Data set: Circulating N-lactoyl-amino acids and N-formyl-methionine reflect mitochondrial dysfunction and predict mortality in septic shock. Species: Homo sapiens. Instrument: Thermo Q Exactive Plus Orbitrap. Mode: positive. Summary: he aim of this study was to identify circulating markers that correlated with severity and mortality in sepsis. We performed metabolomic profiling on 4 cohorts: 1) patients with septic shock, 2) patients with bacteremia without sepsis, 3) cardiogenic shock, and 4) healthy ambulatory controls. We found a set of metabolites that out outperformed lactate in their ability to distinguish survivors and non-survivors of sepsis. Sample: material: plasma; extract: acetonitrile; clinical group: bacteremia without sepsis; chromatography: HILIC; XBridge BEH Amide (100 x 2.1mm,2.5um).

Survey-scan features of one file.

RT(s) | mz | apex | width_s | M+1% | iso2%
89 | 182.081 | 3.8e5 | 10 | - | -
89 | 325.248 | 3.6e5 | 6 | - | -
89 | 816.589 | 3.4e5 | 7 | - | -
89 | 279.064 | 3.0e5 | 6 | - | -
89 | 89.952 | 3.0e5 | 4 | - | -
89 | 343.172 | 3.0e5 | 5 | - | -
89 | 764.557 | 2.9e5 | 6 | - | -
89 | 92.843 | 2.7e5 | 7 | - | -
89 | 774.541 | 1.8e5 | 6 | - | -
89 | 860.616 | 1.8e5 | 5 | - | -
89 | 776.558 | 1.7e5 | 5 | - | -
89 | 846.635 | 1.5e5 | 7 | - | -
89 | 155.143 | 1.4e5 | 5 | - | -
89 | 227.164 | 1.2e5 | 8 | - | -
90 | 804.552 | 8.9e5 | 7 | 51 | -
90 | 89.841 | 7.2e5 | 5 | - | -
90 | 86.726 | 5.6e5 | 5 | - | -
90 | 363.216 | 4.8e5 | 7 | 21 | -
90 | 357.167 | 4.4e5 | 6 | - | -
90 | 820.583 | 3.7e5 | 7 | 62 | -
90 | 378.111 | 2.6e5 | 7 | - | -
90 | 88.288 | 1.8e5 | 6 | - | -
90 | 848.652 | 1.8e5 | 7 | - | -
90 | 195.639 | 1.5e5 | 6 | - | -
90 | 156.138 | 1.1e5 | 5 | - | -
90 | 251.185 | 9.6e4 | 6 | - | -
92 | 87.510 | 8.9e5 | 5 | - | -
92 | 137.071 | 8.2e5 | 6 | 10 | -
92 | 796.583 | 8.1e5 | 7 | 38 | 28
92 | 754.538 | 8.0e5 | 7 | 43 | -
92 | 86.949 | 7.7e5 | 5 | - | -
92 | 792.552 | 6.4e5 | 6 | 55 | -
92 | 90.176 | 5.8e5 | 5 | - | -
92 | 748.526 | 4.4e5 | 8 | 39 | -
92 | 778.536 | 4.4e5 | 7 | 47 | -
92 | 750.543 | 4.1e5 | 8 | 34 | -
92 | 752.558 | 2.6e5 | 12 | - | -
92 | 781.590 | 1.5e5 | 5 | - | -
92 | 90.400 | 9.4e4 | 7 | - | -
93 | 87.286 | 9.2e5 | 8 | - | -
93 | 768.552 | 8.8e5 | 9 | 48 | -
93 | 125.000 | 7.7e5 | 5 | - | -
93 | 394.222 | 4.8e5 | 7 | 22 | -
93 | 84.060 | 4.2e5 | 7 | - | -
93 | 724.525 | 3.9e5 | 7 | - | -
93 | 153.074 | 3.9e5 | 13 | - | -
93 | 211.144 | 2.5e5 | 9 | - | -
93 | 90.289 | 2.0e5 | 7 | - | -
93 | 82.506 | 7.5e4 | 5 | - | -
94 | 114.091 | 7.9e5 | 12 | - | -
94 | 740.522 | 6.9e5 | 8 | 55 | -
94 | 98.984 | 6.9e5 | 12 | - | -
94 | 770.565 | 4.9e5 | 8 | 59 | -
94 | 189.639 | 4.5e5 | 8 | 17 | -
94 | 796.524 | 2.0e5 | 11 | 71 | -
94 | 431.315 | 1.9e5 | 6 | - | -
94 | 189.890 | 1.8e5 | 9 | - | -
94 | 87.621 | 1.8e5 | 5 | - | -
94 | 759.264 | 1.7e5 | 7 | - | -
94 | 196.144 | 1.6e5 | 7 | - | -
94 | 773.622 | 1.3e5 | 11 | - | -
94 | 86.095 | 1.0e5 | 17 | - | -
95 | 193.143 | 3.8e5 | 6 | - | -
95 | 135.101 | 3.4e5 | 11 | - | -
95 | 84.730 | 3.4e5 | 9 | - | -
95 | 742.537 | 3.3e5 | 6 | 53 | -
95 | 81.504 | 2.2e5 | 6 | - | -
95 | 90.091 | 2.1e5 | 11 | - | -
95 | 169.133 | 2.1e5 | 7 | - | -
95 | 177.112 | 1.8e5 | 11 | - | -
95 | 191.081 | 1.4e5 | 21 | - | -
95 | 81.169 | 1.3e5 | 6 | - | -
95 | 334.120 | 9.1e4 | 6 | - | -
95 | 196.647 | 8.2e4 | 6 | - | -
96 | 130.065 | 6.9e5 | 11 | 12 | -
96 | 718.573 | 4.9e5 | 8 | 49 | -
96 | 159.101 | 4.5e5 | 5 | - | -
96 | 704.524 | 4.2e5 | 6 | 46 | -
96 | 196.084 | 3.2e5 | 6 | - | -
96 | 234.133 | 2.5e5 | 5 | - | -
96 | 720.552 | 2.3e5 | 7 | - | -
96 | 760.675 | 1.8e5 | 6 | - | -
96 | 329.232 | 1.8e5 | 5 | - | -
96 | 166.026 | 1.6e5 | 12 | - | -
96 | 117.091 | 1.5e5 | 8 | - | -
96 | 798.563 | 1.3e5 | 5 | - | -
96 | 678.505 | 1.3e5 | 5 | - | -
96 | 850.666 | 1.3e5 | 13 | - | -
96 | 87.622 | 1.2e5 | 8 | - | -
96 | 82.726 | 1.1e5 | 5 | - | -
96 | 203.081 | 1.0e5 | 8 | - | -
96 | 717.556 | 9.1e4 | 8 | - | -
96 | 825.654 | 8.9e4 | 8 | - | -
96 | 125.096 | 8.2e4 | 8 | - | -
97 | 774.562 | 7.7e5 | 5 | - | -
97 | 332.140 | 7.4e5 | 7 | - | -
97 | 904.589 | 5.0e5 | 5 | 56 | -
97 | 256.299 | 4.2e5 | 4 | - | -
97 | 727.573 | 4.2e5 | 5 | 56 | -
97 | 86.096 | 3.6e5 | 18 | - | -
97 | 346.119 | 3.4e5 | 8 | 21 | -
97 | 428.374 | 3.3e5 | 4 | - | -
97 | 807.635 | 3.3e5 | 5 | 38 | -
97 | 772.617 | 3.3e5 | 11 | - | -
97 | 720.588 | 2.8e5 | 7 | 51 | -
97 | 647.512 | 2.3e5 | 5 | - | -
97 | 78.061 | 2.2e5 | 5 | - | -
97 | 805.620 | 2.1e5 | 5 | - | -
97 | 887.562 | 2.0e5 | 5 | - | -
97 | 218.121 | 1.8e5 | 4 | - | -
97 | 136.076 | 1.8e5 | 6 | - | -
97 | 575.502 | 1.5e5 | 5 | - | -
97 | 603.534 | 1.4e5 | 5 | - | -
97 | 715.574 | 1.4e5 | 5 | - | -
97 | 81.064 | 1.3e5 | 5 | - | -
97 | 301.142 | 1.2e5 | 6 | - | -
97 | 412.097 | 1.2e5 | 5 | - | -
99 | 813.680 | 8.4e5 | 6 | 45 | -
99 | 785.648 | 8.4e5 | 7 | 66 | -
99 | 809.650 | 8.3e5 | 5 | 54 | -
99 | 816.620 | 8.0e5 | 9 | 50 | -
99 | 757.620 | 7.1e5 | 6 | - | -
99 | 783.635 | 5.7e5 | 6 | - | -
99 | 673.527 | 5.7e5 | 5 | 49 | -
99 | 627.534 | 4.4e5 | 5 | 37 | -
99 | 199.108 | 3.9e5 | 7 | - | -
99 | 265.164 | 3.3e5 | 6 | - | -
99 | 818.637 | 2.9e5 | 15 | 45 | -
99 | 755.606 | 2.8e5 | 5 | 43 | -
99 | 78.285 | 2.8e5 | 5 | - | -
99 | 398.326 | 2.8e5 | 6 | - | -
99 | 157.083 | 2.7e5 | 6 | - | -
99 | 72.081 | 2.4e5 | 77 | - | -
99 | 781.619 | 2.2e5 | 5 | - | -
99 | 391.284 | 2.0e5 | 72 | - | -
99 | 799.667 | 1.9e5 | 6 | - | -
99 | 717.587 | 1.7e5 | 6 | - | -
99 | 777.584 | 1.6e5 | 6 | - | -
99 | 165.112 | 1.5e5 | 5 | - | -
99 | 880.589 | 1.4e5 | 5 | - | -
99 | 152.128 | 1.4e5 | 6 | - | -
99 | 840.622 | 1.3e5 | 16 | 79 | -
99 | 143.107 | 1.1e5 | 6 | - | -
99 | 158.117 | 9.9e4 | 12 | - | -
99 | 90.183 | 8.4e4 | 5 | - | -
99 | 139.086 | 7.7e4 | 6 | - | -
99 | 498.288 | 6.4e4 | 6 | - | -
99 | 122.096 | 5.9e4 | 93 | - | -
100 | 372.310 | 3.6e5 | 6 | 23 | -
100 | 522.285 | 1.9e5 | 5 | - | -
100 | 300.134 | 1.9e5 | 27 | - | -
100 | 844.652 | 1.7e5 | 17 | 66 | -
100 | 380.360 | 1.1e5 | 5 | - | -
100 | 404.172 | 8.4e4 | 6 | - | -
100 | 302.150 | 6.5e4 | 6 | - | -
101 | 370.295 | 7.4e5 | 6 | 29 | -
101 | 285.123 | 6.2e5 | 17 | 16 | -
101 | 184.060 | 5.0e5 | 12 | - | -
101 | 179.128 | 3.6e5 | 13 | - | -
101 | 365.232 | 3.5e5 | 13 | - | -
101 | 127.039 | 1.8e5 | 8 | - | -
101 | 330.245 | 1.7e5 | 6 | - | -
101 | 156.102 | 1.4e5 | 15 | - | -
101 | 392.278 | 1.0e5 | 5 | - | -
101 | 85.028 | 7.8e4 | 7 | - | -
101 | 161.117 | 7.6e4 | 13 | - | -
101 | 124.043 | 7.3e4 | 8 | - | -
101 | 116.107 | 6.1e4 | 94 | - | -
101 | 168.102 | 5.1e4 | 7 | - | -
101 | 95.085 | 4.9e4 | 40 | - | -
101 | 112.076 | 4.2e4 | 30 | - | -
101 | 146.980 | 4.0e4 | 51 | - | -
102 | 480.344 | 5.2e5 | 6 | 26 | -
102 | 570.356 | 2.6e5 | 5 | - | -
102 | 548.372 | 1.9e5 | 5 | - | -
102 | 192.105 | 1.3e5 | 12 | - | -
102 | 550.386 | 1.3e5 | 5 | - | -
102 | 104.107 | 1.2e5 | 18 | - | -
102 | 300.217 | 1.2e5 | 5 | - | -
102 | 128.107 | 1.1e5 | 16 | - | -
102 | 315.133 | 9.5e4 | 7 | - | -
102 | 271.242 | 8.8e4 | 5 | - | -
102 | 166.050 | 5.9e4 | 12 | - | -
103 | 368.279 | 7.3e5 | 5 | - | -
103 | 510.355 | 6.2e5 | 6 | 22 | -
103 | 356.279 | 4.0e5 | 10 | 28 | -
103 | 366.263 | 1.4e5 | 5 | - | -
104 | 344.279 | 8.9e5 | 5 | 18 | -
104 | 526.292 | 7.4e5 | 6 | 25 | -
104 | 508.376 | 4.0e5 | 6 | 25 | -
104 | 542.322 | 3.8e5 | 7 | 29 | -
104 | 302.214 | 3.3e5 | 6 | - | -
104 | 104.107 | 2.4e5 | 6 | - | -
104 | 780.455 | 1.8e5 | 6 | 40 | -
104 | 580.408 | 8.2e4 | 6 | - | -
104 | 478.329 | 7.7e4 | 8 | - | -
104 | 185.064 | 4.5e4 | 10 | - | -
106 | 554.392 | 6.6e5 | 7 | 35 | -
106 | 991.671 | 4.4e5 | 5 | 50 | -
106 | 534.295 | 2.1e5 | 7 | 32 | -
